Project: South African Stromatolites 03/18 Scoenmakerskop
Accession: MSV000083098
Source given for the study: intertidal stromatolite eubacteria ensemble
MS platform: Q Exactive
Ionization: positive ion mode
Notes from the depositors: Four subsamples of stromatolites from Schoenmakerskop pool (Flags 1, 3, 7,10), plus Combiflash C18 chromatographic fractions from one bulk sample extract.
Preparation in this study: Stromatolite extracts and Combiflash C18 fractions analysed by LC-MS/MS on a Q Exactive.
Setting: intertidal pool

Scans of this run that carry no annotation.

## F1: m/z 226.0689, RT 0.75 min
84.9598:0.27 102.1245:0.04 114.9561:0.04 134.9612:0.05 143.9967:0.09 161.9702:0.11 162.0077:0.36 180.0178:0.06 184.9693:0.28 185.0239:0.05 226.0688:1.00

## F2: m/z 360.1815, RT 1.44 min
88.8878:0.04 105.0336:0.12 140.0683:1.00 163.0759:0.17 280.1375:0.05

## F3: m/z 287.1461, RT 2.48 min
151.0729:0.22 163.0729:1.00 165.0892:0.07 181.0835:0.25 195.0990:0.12 225.1097:0.14

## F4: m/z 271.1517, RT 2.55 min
163.0729:1.00 177.0886:0.04 195.0991:0.39 239.1269:0.04 271.1518:0.17

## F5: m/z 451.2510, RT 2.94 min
163.0727:0.15 177.0885:1.00 207.0991:0.47 209.1147:0.12 253.1409:0.24 283.1516:0.15 311.1462:0.18 355.1712:0.05

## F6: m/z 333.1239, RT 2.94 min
149.0598:0.02 150.0632:0.02 163.0728:0.38 177.0887:0.03 195.0993:0.05 207.0991:0.03 225.1097:0.13 239.1247:0.05 260.1075:0.03 288.1016:0.06 289.0973:0.07 290.0814:0.12 315.1132:0.03 333.1238:1.00

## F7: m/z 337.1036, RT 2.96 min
316.2913:0.04 319.1511:0.04 337.1043:1.00

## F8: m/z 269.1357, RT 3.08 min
163.0729:0.89 177.0885:1.00 207.0992:0.13

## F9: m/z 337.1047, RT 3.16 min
209.0816:0.02 229.2595:0.03 249.1464:0.08 291.1564:0.03 337.1051:1.00

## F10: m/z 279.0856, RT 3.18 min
80.9479:0.36 238.1421:0.22 251.1950:0.05 279.0860:1.00

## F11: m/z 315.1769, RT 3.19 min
105.0337:0.05 149.0599:0.29 163.0728:1.00 177.0885:0.22 207.0989:0.06 209.1146:0.07 239.1254:0.13 315.1779:0.32

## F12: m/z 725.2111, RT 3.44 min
137.0598:0.05 159.0418:1.00 222.0163:0.45 237.0399:0.61 238.0476:0.18 374.1002:0.67

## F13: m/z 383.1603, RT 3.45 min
99.0445:0.04 137.0598:1.00 169.9881:0.03 170.1376:0.03 260.0703:0.10 277.0744:0.07 278.0799:0.03 288.0658:0.07 292.0965:0.17 306.0762:0.14 307.0519:0.05 320.0923:0.64 342.0654:0.05

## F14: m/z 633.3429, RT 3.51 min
163.0728:0.66 165.0883:0.07 177.0885:0.95 195.0988:0.10 207.0991:1.00 223.1315:0.08 225.1095:0.19 239.1253:0.41 253.1410:0.13 269.1357:0.25 283.1520:0.47 287.1463:0.06 301.1624:0.13 477.2392:0.06

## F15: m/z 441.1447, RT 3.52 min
90.9769:0.02 101.0381:0.01 234.0921:0.10 305.0921:0.19 441.1446:1.00

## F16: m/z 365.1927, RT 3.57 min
101.0601:0.04 123.0418:0.04 123.0805:0.04 140.1439:0.04 163.0735:0.04 193.0841:0.08 207.0987:0.05 209.0790:0.07 243.8395:0.03 277.1776:0.05 307.1519:0.09 341.9221:0.04 347.1825:0.08 365.1935:1.00

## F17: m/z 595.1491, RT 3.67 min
121.0285:0.68 214.0269:0.07 295.0882:0.07 314.0818:0.11 343.0838:0.14 343.1228:0.09 361.1353:0.28 371.1181:0.16 388.1231:0.08 389.1303:0.50 416.1167:0.23 417.1243:1.00 435.1092:0.29 475.1291:0.20

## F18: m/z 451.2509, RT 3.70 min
177.0885:1.00 207.0991:0.76 253.1408:0.12 283.1517:0.43 301.1628:0.09 329.1937:0.07 377.2148:0.04

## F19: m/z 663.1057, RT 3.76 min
84.9600:0.08 304.0651:0.05 312.0652:0.03 320.0589:0.08 322.0770:0.12 336.0530:0.06 338.0724:0.03 340.0853:0.08 364.0466:0.03 366.0633:0.05 374.0337:0.92 392.0447:1.00 415.0601:0.08

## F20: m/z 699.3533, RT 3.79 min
163.0729:0.04 177.0885:0.05 207.0995:0.03 261.1072:0.32 293.1334:0.19 325.1586:0.11 337.1600:0.64 369.1872:0.19 575.2780:0.42 607.3038:1.00 637.3165:0.04 639.3342:0.16

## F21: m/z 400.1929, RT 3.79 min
79.0215:0.11 121.0285:0.54 137.0597:0.23 144.0448:0.04 176.0705:0.06 179.0857:0.37 248.0712:0.19 263.0590:0.04 276.0658:1.00 280.0969:0.31 308.0934:0.06 336.0869:0.07 350.1028:0.07 400.1949:0.08

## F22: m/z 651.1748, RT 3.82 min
312.0634:1.00 330.0741:0.65 362.1000:0.56 566.7590:0.03

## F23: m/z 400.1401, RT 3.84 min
119.9086:0.03 121.0284:0.46 137.0598:0.16 176.0705:0.04 179.0855:0.05 181.7954:0.04 187.2079:0.03 248.0711:0.16 276.0658:1.00 280.0978:0.28 308.0919:0.08 316.1787:0.04 336.0861:0.10 350.1018:0.10

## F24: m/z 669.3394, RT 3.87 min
86.8836:0.03 90.9244:0.03 136.0597:0.03 261.1068:0.15 273.7610:0.04 312.0626:0.04 337.1599:1.00 369.1865:0.44 607.3045:0.72

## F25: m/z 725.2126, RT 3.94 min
159.0413:0.03 284.0540:0.14 300.0844:0.11 374.1006:1.00 436.1356:0.19

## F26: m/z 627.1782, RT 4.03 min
121.0283:0.17 137.0599:1.00 248.0712:0.12 274.0871:0.17 276.0659:0.18 290.0815:0.16 304.0971:0.15 314.0819:0.22 389.1265:0.16 417.1244:0.25 549.1432:0.17 551.1603:0.09 577.1382:0.10 595.1507:0.15

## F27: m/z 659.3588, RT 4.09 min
163.0732:0.15 177.0885:1.00 207.0991:0.83 223.1303:0.03 237.1094:0.04 239.1257:0.08 253.1408:0.09 269.1366:0.07 283.1517:0.37 290.0819:0.09 301.1630:0.08

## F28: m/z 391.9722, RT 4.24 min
90.9766:0.04 91.9033:0.06 105.1054:0.04 149.0236:0.25 150.0270:0.14 266.0551:0.03 273.0807:0.04 304.0966:0.09 332.0917:0.36 391.9721:1.00

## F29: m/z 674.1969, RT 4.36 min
137.0598:0.85 214.9698:0.03 398.1413:0.03 413.1288:0.06 414.1368:0.39 441.1224:0.06 442.1317:1.00 490.1708:0.03 493.1234:0.18 521.1174:0.80 521.1954:0.05 545.1476:0.05 546.1588:0.10 549.1810:0.06

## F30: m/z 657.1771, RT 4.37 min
91.9031:0.11 137.0599:1.00 397.1374:0.06 398.1407:0.09 413.1295:0.09 414.1369:0.54 442.1313:0.97 493.1224:0.21 521.1155:0.64 546.1533:0.07 597.0849:0.08 625.0791:0.11 625.1770:0.06 644.0844:0.06

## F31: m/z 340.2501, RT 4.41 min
136.0620:1.00 179.0858:0.12 340.2500:0.12

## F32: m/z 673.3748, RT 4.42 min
137.0595:0.04 177.0886:1.00 207.0992:0.80 253.1413:0.04 283.1516:0.43 301.1618:0.09

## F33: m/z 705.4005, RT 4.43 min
177.0885:1.00 207.0991:0.89 253.1414:0.05 283.1516:0.55 301.1616:0.10 359.2023:0.03 377.2145:0.05

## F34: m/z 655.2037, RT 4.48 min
121.0285:0.20 137.0598:0.66 341.0919:0.21 357.1247:0.22 417.1238:0.17 475.1444:0.46 476.1529:0.21 503.1391:0.55 531.1343:0.66 535.1629:0.37 563.1604:0.67 578.1786:0.23 591.1551:0.42 623.1816:1.00

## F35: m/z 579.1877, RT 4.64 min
107.0492:0.14 121.0286:0.09 137.0598:0.25 151.0756:0.06 263.1071:0.08 295.1332:0.19 397.1344:0.14 398.1436:0.09 411.1589:0.10 413.1295:0.09 425.1283:0.10 491.1758:0.38 519.1704:0.44 547.1655:1.00

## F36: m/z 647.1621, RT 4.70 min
312.0634:1.00 326.0793:0.14 327.0872:0.10 328.0405:0.60 343.0645:0.11 615.1523:0.04

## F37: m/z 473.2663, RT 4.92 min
77.9284:0.04 95.0854:0.06 205.0704:0.05 258.1189:0.05 275.1400:0.07 303.1357:0.17 319.1669:0.12 339.1942:0.05 381.2050:0.07 427.2643:0.08 467.0628:0.04 473.2665:1.00

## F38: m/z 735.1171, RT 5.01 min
137.0599:0.45 216.9681:1.00 357.1241:0.09 416.1129:0.10 417.1250:0.08 431.1398:0.22 511.0493:0.27 517.7999:0.09 519.1562:0.09 555.0535:0.09 583.0509:0.13 611.0434:0.20 643.0734:0.17 703.0939:0.40

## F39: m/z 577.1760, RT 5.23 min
132.8429:0.03 489.1581:0.07 490.1689:0.11 506.1601:0.05 517.1554:0.09 518.1605:0.15 521.1875:0.03 533.1509:0.07 534.1573:1.00 545.1475:0.12 546.1593:0.16 549.1812:0.78 549.2671:0.04 577.1757:0.69

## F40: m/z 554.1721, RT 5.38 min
112.0214:0.06 172.0253:0.14 195.1130:0.16 199.0366:0.06 200.0378:0.42 202.0688:0.92 215.0651:0.20 225.0692:0.09 227.0854:0.68 294.1279:0.07 307.1235:0.23 379.1276:0.06 508.1834:1.00 554.1716:0.90

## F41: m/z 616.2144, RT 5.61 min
151.0761:0.05 161.0596:0.13 177.0370:0.05 217.1225:0.05 253.0993:0.06 255.0722:0.08 256.0798:0.23 281.0931:0.07 284.0732:0.19 286.0901:0.21 494.1788:0.05 530.1996:0.46 566.0875:0.05 566.1765:1.00

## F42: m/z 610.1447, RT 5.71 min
112.0217:0.11 124.0214:0.07 152.0525:0.07 166.0686:1.00 170.0093:0.20 202.0687:0.07 238.0719:0.90 255.0079:0.12 256.0835:0.05 420.0668:0.10 438.0778:0.11 549.1274:0.22 567.1394:0.46 610.1444:0.10

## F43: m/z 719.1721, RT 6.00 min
107.0853:0.04 189.1273:0.04 491.2349:0.06 495.2313:0.06 573.1599:0.09 579.2860:0.09 599.1387:0.09 601.2692:0.12 615.2625:0.04 677.1051:0.04 681.1971:0.16 683.1989:0.31 693.5786:0.04 719.1721:1.00

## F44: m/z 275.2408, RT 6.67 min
80.9481:0.02 85.1014:0.25 217.8162:0.01 275.2411:1.00

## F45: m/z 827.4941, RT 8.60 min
188.0687:0.05 222.1103:0.03 311.1375:0.10 369.1784:0.03 397.1734:0.11 481.3055:0.03 509.2976:0.03 510.2581:0.06 567.3331:0.02 576.3749:0.02 622.3840:0.03 657.3256:0.07 769.4529:0.05 827.4943:1.00

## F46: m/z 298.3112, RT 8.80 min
85.1015:0.04 87.9771:0.02 117.1437:0.01 173.9892:0.05 184.8891:0.11 215.9995:0.03 216.1287:0.01 298.3116:1.00

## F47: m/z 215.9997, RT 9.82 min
87.9772:1.00 123.0806:0.07 173.9888:0.68

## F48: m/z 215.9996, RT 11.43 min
87.9772:1.00 111.1169:0.03 123.0799:0.04 173.9890:0.65 175.0348:0.05

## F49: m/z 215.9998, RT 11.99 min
87.9773:1.00 173.9890:0.72 175.0348:0.05

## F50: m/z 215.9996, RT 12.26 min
87.9772:1.00 123.0806:0.05 173.9889:0.65 175.0349:0.03

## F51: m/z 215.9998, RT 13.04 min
87.9772:1.00 123.0808:0.05 173.9890:0.67 175.0342:0.04

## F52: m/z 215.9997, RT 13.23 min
87.9772:1.00 123.0810:0.03 173.9889:0.60 175.0350:0.06

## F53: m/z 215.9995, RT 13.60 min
87.9772:1.00 123.0804:0.04 173.9891:0.61 175.0354:0.03

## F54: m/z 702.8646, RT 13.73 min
90.9769:0.27 158.9643:0.37 188.2271:0.04 189.8493:0.04 216.9225:0.06 226.9518:1.00 294.9389:0.05 362.9281:0.22 362.9681:0.04 364.7247:0.04 430.9165:0.08 482.0545:0.04

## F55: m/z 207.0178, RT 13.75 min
115.9643:1.00 116.9721:0.07 133.9748:0.34 156.9910:0.10 165.9913:0.08 184.0019:0.14
